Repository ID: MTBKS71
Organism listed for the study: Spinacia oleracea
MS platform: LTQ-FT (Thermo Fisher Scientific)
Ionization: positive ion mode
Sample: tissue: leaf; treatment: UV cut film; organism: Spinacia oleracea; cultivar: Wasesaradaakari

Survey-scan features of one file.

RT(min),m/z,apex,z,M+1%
51.46,691.047,1.5e4,-,-
51.46,614.265,1.2e4,-,-
51.46,1105.655,1.1e4,-,-
51.46,502.585,8.8e3,-,-
51.46,921.388,8.4e3,-,-
51.49,620.441,1.2e4,-,-
51.49,602.480,8.3e3,1,60
51.52,311.995,1.4e4,-,-
51.55,586.456,2.6e4,-,-
51.55,567.442,2.5e4,-,-
51.55,1192.015,1.6e4,-,-
51.55,617.421,1.5e4,-,-
51.58,691.073,1.8e4,-,-
51.58,614.289,1.8e4,-,-
51.58,789.795,1.6e4,-,-
51.58,1105.693,1.2e4,-,-
51.58,1382.096,1.1e4,-,-
51.58,394.908,1.1e4,-,-
51.58,614.303,9.5e3,-,-
51.58,566.552,9.5e3,-,-
51.58,552.873,8.7e3,-,-
51.61,619.438,2.3e4,-,-
51.61,898.556,1.1e4,1,82
51.61,691.090,9.3e3,-,-
51.67,236.184,2.6e4,-,-
51.67,502.602,1.0e4,-,-
51.70,541.282,1.2e4,-,-
51.70,502.589,8.9e3,-,-
51.76,614.295,1.8e4,-,-
51.76,552.867,1.5e4,-,-
51.76,460.723,1.0e4,-,-
51.84,1123.622,2.7e4,-,-
51.84,614.279,1.9e4,-,-
51.84,552.853,1.5e4,-,-
51.84,460.718,1.2e4,-,-
51.84,368.571,9.3e3,-,-
51.87,613.484,2.5e4,-,-
51.87,552.860,1.5e4,-,-
51.90,1489.029,1.2e4,-,-
51.93,1105.670,1.6e4,-,-
